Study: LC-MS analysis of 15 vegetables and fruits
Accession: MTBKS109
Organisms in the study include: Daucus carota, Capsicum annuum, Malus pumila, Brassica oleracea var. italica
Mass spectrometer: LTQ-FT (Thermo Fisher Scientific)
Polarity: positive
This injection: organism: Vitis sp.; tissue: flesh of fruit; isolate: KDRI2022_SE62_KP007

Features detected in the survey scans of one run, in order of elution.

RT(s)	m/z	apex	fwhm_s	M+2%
2394	291.086	1.2e5	24	-
2399	391.138	3.1e4	33	-
2403	577.133	2.7e4	42	-
2421	481.132	3.1e4	21	-
2436	732.163	4.6e4	35	-
2441	563.209	5.3e4	22	-
2441	558.254	4.0e4	22	-
2450	579.148	3.3e4	38	-
2455	731.159	1.1e5	35	-
2468	434.201	6.3e4	18	-
2468	331.102	6.2e4	18	-
2477	735.259	5.2e5	18	10
2477	206.081	4.7e5	18	-
2477	413.191	2.8e5	27	-
2477	752.285	1.2e5	14	-
2477	759.217	6.0e4	18	-
2477	530.186	5.5e4	18	-
2477	673.220	5.2e4	51	-
2477	367.125	5.0e4	18	-
2477	750.205	3.6e4	43	-
2477	614.740	3.6e4	69	-
2477	748.641	2.7e4	57	-
2477	612.646	2.7e4	192	-
2477	962.248	2.5e4	21	-
2477	462.071	2.3e4	23	-
2479	385.160	1.2e6	27	3
2479	368.133	5.4e5	18	3
2479	733.244	1.3e5	18	-
2479	789.178	1.2e5	18	-
2479	429.186	1.2e5	27	-
2479	757.240	1.0e5	27	-
2479	677.021	3.8e4	468	-
2479	788.172	3.3e4	27	-
2479	674.482	3.1e4	42	-
2479	747.090	3.1e4	42	-
2479	843.096	2.9e4	53	-
2479	572.154	2.8e4	27	-
2479	671.963	2.5e4	36	-
2484	390.115	1.4e5	36	-
2484	406.089	9.7e4	42	-
2484	248.113	2.8e4	22	-
2500	481.097	5.3e4	20	-
2500	433.206	4.7e4	25	-
2520	468.243	3.4e4	30	-
2520	473.198	3.0e4	29	-
2543	829.348	2.0e5	18	-
2543	593.221	2.7e4	18	-
2548	611.160	3.6e4	15	-
2564	458.197	4.5e4	17	-
2573	593.220	2.6e4	17	-
2585	355.149	7.7e4	18	-
2585	338.123	5.1e4	23	-
2585	383.180	3.2e4	18	-
2585	360.104	2.8e4	23	-
2585	376.079	2.7e4	18	-
2590	569.222	7.5e4	19	-
2590	591.204	6.1e4	19	-
2595	330.118	4.0e4	21	-
2600	376.117	6.3e4	20	-
2605	688.270	3.4e4	19	-
2622	595.144	3.4e4	21	-
2622	827.335	3.1e4	17	-
2642	418.206	7.5e4	21	-
2642	282.097	4.2e4	26	-
2652	455.148	1.7e5	43	6
2658	487.214	3.1e4	32	-
2668	465.102	4.9e5	21	5
2668	487.084	3.6e4	15	-
2668	391.284	2.7e4	2271	-
2673	391.138	7.7e4	19	-
2682	448.253	8.1e4	15	-
2682	413.217	5.9e4	15	-
2682	251.164	5.2e4	15	-
2682	453.209	5.1e4	15	-
2682	469.183	2.7e4	15	-
2700	352.139	3.3e4	16	-
2700	591.204	3.0e4	22	-
2715	449.177	6.7e4	18	-
2739	609.159	4.0e5	21	9
2762	455.148	4.0e4	38	-
2805	958.396	2.4e4	15	-
2835	479.118	7.6e4	18	-
2855	289.164	6.7e4	21	-
2855	311.146	4.6e4	21	-
2889	467.169	7.4e4	19	32
2907	969.395	4.2e4	16	-
2933	677.020	2.6e4	41	-
2940	467.168	2.5e4	16	-
2980	795.343	5.0e4	20	-
2980	793.328	4.0e4	20	-
3009	677.021	2.4e4	32	-
3028	795.343	2.9e5	19	13
3028	811.337	5.8e4	24	-
3059	455.148	6.2e4	27	-
3093	256.059	3.8e4	26	-
3148	801.389	3.8e4	15	-
3148	639.336	3.6e4	9	-
3179	805.329	2.6e4	20	-
3183	807.343	2.5e5	20	-
3183	823.338	7.0e4	20	-
3183	455.148	3.9e4	28	-
3183	675.750	2.8e4	291	-
3188	614.740	2.3e4	143	-
3193	207.159	4.8e4	32	-
3193	224.185	2.8e4	32	-
3214	404.181	3.6e4	16	-
3259	809.322	2.8e4	16	-
3275	455.148	3.1e4	19	-
3299	907.273	7.6e4	35	18
3310	659.400	2.3e4	15	-
3342	677.022	2.8e4	372	-
3407	673.220	2.4e4	96	-
3425	639.336	5.5e4	18	-
3425	649.286	3.7e4	18	-
3425	697.339	2.6e4	15	-
3507	675.751	2.6e4	125	-
3538	455.149	2.3e4	24	-
3586	478.337	9.8e4	18	-
3603	677.021	2.7e4	213	-
3641	896.386	1.8e5	21	-
3656	673.221	2.5e4	214	-
3751	244.190	5.6e4	21	-
3795	677.021	2.8e4	116	-
3825	316.284	1.7e5	17	-
3829	675.752	2.4e4	28	-
3871	316.284	1.3e6	19	2
3874	673.220	3.0e4	266	-
3916	230.248	1.7e5	19	-
3916	675.751	2.9e4	19	-
3958	298.274	2.9e4	17	-
3969	677.023	2.7e4	47	-
4001	318.300	8.2e5	20	-
4006	677.020	3.2e4	38	-
4032	675.751	2.5e4	17	-
4056	673.220	2.3e4	18	-
4219	228.195	7.0e4	37	-
4233	302.305	1.1e5	20	-
4282	333.263	3.7e4	24	-
4282	381.243	2.4e4	302	-
4319	343.266	3.5e4	500	-
4326	341.250	3.6e4	379	-
4339	686.461	1.2e5	16	-
4339	300.290	5.7e4	16	-
4339	612.646	2.3e4	93	-
4346	387.180	4.7e5	26	4
4346	404.206	4.7e5	26	-
4346	790.379	3.7e5	18	14
4346	409.162	1.8e5	26	-
4346	811.308	1.7e5	18	19
4346	425.136	1.4e5	26	7
4346	418.222	7.5e4	30	-
4346	795.333	6.5e4	18	-
4346	432.238	5.7e4	30	-
4355	249.206	2.0e5	40	-
4359	271.188	7.5e4	34	-
4359	266.232	4.6e4	37	-
4363	327.271	3.8e4	333	-
4385	674.483	8.3e4	35	-
4389	748.644	1.5e5	30	-
4389	967.414	1.1e5	30	-
4389	253.060	5.2e4	28	-
4394	253.085	2.3e7	28	2
4394	675.749	3.9e5	28	-
4394	677.021	3.2e5	30	-
4394	650.175	2.5e5	26	-
4394	614.739	2.2e5	33	-
4394	747.088	2.1e5	21	-
4394	962.244	1.8e5	28	-
4394	671.964	1.7e5	30	-
4394	613.691	1.4e5	26	-
4394	959.678	1.2e5	24	-
4394	610.568	1.1e5	28	-
4394	615.791	9.8e4	30	-
4394	524.137	8.8e4	22	-
4394	776.727	8.4e4	36	-
4394	846.066	7.2e4	23	-
4394	749.431	6.7e4	22	-
4394	650.074	5.6e4	18	-
4397	505.164	1.6e6	22	7
4397	776.211	9.7e4	28	-
4397	1105.657	5.2e4	30	-
4397	253.134	2.5e4	35	-
4400	847.067	7.5e4	26	-
4400	751.767	7.1e4	21	-
4400	253.038	3.8e4	12	-
4415	476.275	4.8e4	12	-
4418	277.179	1.6e5	22	-
4418	262.143	5.1e4	18	-
4429	286.310	3.3e4	18	-
4439	324.207	2.7e4	929	-
4444	346.331	2.9e4	12	-
4473	614.740	2.6e4	619	-
4486	476.277	4.3e4	24	-
4527	226.134	5.6e4	29	-
4552	679.390	2.4e4	15	-
4552	696.415	2.3e4	19	-
4560	518.323	9.8e4	23	-
4641	518.324	7.1e4	25	-
4694	478.292	2.2e5	23	-
4757	358.368	3.0e4	17	-
4770	298.346	3.5e4	18	-
4775	478.293	2.5e5	25	-
4783	343.266	6.4e4	424	-
4798	374.362	3.0e4	22	-
4850	359.261	2.9e4	669	-
4862	381.243	3.2e4	623	-
4900	520.339	2.6e5	31	5
4900	673.220	3.3e4	173	-
4997	520.339	3.1e5	30	5
5012	341.250	6.4e4	781	-
5025	454.292	3.2e5	25	-
5041	673.220	3.1e4	69	-
5329	758.569	3.5e4	906	-
5370	300.289	3.4e4	52	-
5382	673.221	3.5e4	488	-
5399	496.340	3.2e5	42	5
5399	675.750	3.3e4	676	-
5417	614.739	2.5e4	346	-
5437	522.356	4.0e4	45	-
5455	300.289	4.4e4	30	-
5455	437.373	3.7e4	29	-
5459	282.279	5.1e4	30	-
5477	677.021	3.0e4	438	-
5505	300.289	3.9e4	29	-
5509	282.279	4.0e4	29	-
5515	784.584	3.3e4	755	-
5518	614.740	2.5e4	52	-
5535	522.251	3.2e4	20	-
5631	750.204	2.3e4	127	-
5641	522.356	2.9e4	61	-
5650	675.750	3.2e4	39	-
5657	614.739	2.7e4	139	-
5668	345.282	3.6e4	1257	-
5802	614.739	2.7e4	196	-
5816	675.749	3.2e4	59	-
5831	750.204	2.3e4	134	-
5850	328.274	3.3e4	830	-
5853	403.232	3.7e4	21	-
5858	327.271	1.6e5	878	-
5894	489.228	6.0e4	20	-
5894	506.254	5.5e4	25	-
5894	520.270	4.0e4	18	-
5894	688.520	2.4e4	19	-
5915	644.493	3.3e4	25	-
5938	600.469	2.9e4	25	-
5949	445.120	2.4e4	27	-
5963	282.279	6.7e4	120	-
5965	556.443	2.8e4	23	-
5984	512.416	2.7e4	22	-
6007	468.390	2.6e4	23	-
6009	328.285	7.6e4	51	-
6016	747.089	2.9e4	157	-
6019	964.824	2.5e4	74	-
6023	249.206	2.3e4	99	-
6031	675.750	5.4e4	101	-
6031	614.285	3.1e4	57	-
6034	614.739	4.2e4	58	-
6034	748.643	2.7e4	90	-
6034	784.587	2.3e4	54	-
6041	614.486	3.2e4	22	-
6050	673.221	4.6e4	386	-
6053	570.459	4.2e4	58	-
6059	526.432	5.0e4	56	-
6070	592.549	1.1e5	18	-
6070	280.263	6.1e4	18	-
6070	614.316	3.9e4	29	-
6075	612.645	3.4e4	71	-
6079	641.569	3.8e4	101	-
6095	336.326	4.7e4	19	-
6106	482.405	4.3e4	31	-
6110	677.021	5.5e4	123	-
6115	438.379	2.8e4	19	-
6129	954.858	2.8e4	155	-
6134	639.556	8.1e4	204	-
6134	1287.184	2.4e4	11	-
6141	952.846	5.5e4	134	-
6144	677.021	5.8e4	71	-
6144	750.204	3.7e4	150	-
6144	964.826	3.4e4	155	-
6144	612.646	3.4e4	42	-
6144	613.692	2.8e4	300	-
6147	640.566	9.8e4	161	-
6150	951.844	6.8e4	136	-
6150	953.852	5.2e4	158	-
6150	657.566	2.5e4	102	-
6150	962.244	2.5e4	146	-
6152	645.590	5.2e4	135	-
6155	519.139	5.5e4	18	-
6160	664.605	6.5e4	21	-
6160	641.571	6.2e4	151	-
6160	352.320	3.8e4	21	-
6160	1286.187	3.0e4	75	-
6165	643.587	2.7e5	161	-
6174	667.607	3.3e5	135	-
6174	1287.175	3.2e4	100	-
6182	1286.166	2.4e4	38	-
6185	614.740	4.5e4	118	-
6185	750.204	3.9e4	16	-
6188	937.864	1.3e5	92	-
6188	939.867	6.0e4	84	-
6190	1252.159	3.8e4	98	-
6196	666.604	6.1e5	135	-
6199	653.573	3.1e5	89	-
6199	938.867	1.0e5	81	-
6199	675.751	5.6e4	21	-
6199	650.627	3.9e4	105	-
6199	612.645	3.4e4	102	-
6199	496.423	2.3e4	21	-
6202	843.096	3.4e4	253	-
6202	1286.188	3.2e4	33	-
6208	654.576	1.8e5	89	-
6208	1250.149	6.5e4	89	-
6211	565.373	3.5e4	107	-
6217	668.605	2.0e5	92	-
6217	356.316	2.9e4	37	-
6217	610.566	2.7e4	231	-
6220	673.221	5.4e4	209	-
6222	747.089	3.7e4	246	-
6224	677.021	5.8e4	90	-
6226	816.216	6.9e4	21	39
6226	267.268	4.9e4	76	-
6226	614.739	4.6e4	93	-
6226	964.824	3.2e4	38	-
6226	962.240	2.9e4	66	-
6228	850.252	3.4e5	21	71
6231	815.214	8.2e4	21	-
6233	748.642	3.2e4	116	-
6233	664.462	2.3e4	19	-
6235	864.270	7.2e4	28	71
6256	962.251	2.5e4	22	-
6265	708.512	8.2e4	52	-
6265	721.509	3.7e4	34	-
6265	568.547	2.3e4	16	-
6272	694.497	2.5e5	44	13
6275	733.506	3.2e4	64	-
6280	964.822	3.0e4	61	-
6285	663.455	7.2e4	54	-
6285	680.482	6.1e4	39	-
6295	282.279	1.4e5	19	-
6295	594.566	7.2e4	19	-
6308	354.318	2.5e4	13	-
6312	494.812	3.2e4	12	-
6371	677.019	4.7e4	9	-
6371	673.225	3.9e4	9	-
6371	614.739	3.5e4	9	-
6371	750.207	3.0e4	9	-
6371	747.093	2.9e4	9	-
6371	843.099	2.3e4	9	-
6381	673.223	5.6e4	9	-
6381	677.018	5.2e4	9	-
6381	614.737	3.9e4	9	-
6381	750.207	3.7e4	9	-
6381	747.094	3.2e4	9	-
6381	612.648	3.0e4	16	-
6381	614.259	3.0e4	25	-
6381	843.096	2.6e4	9	-
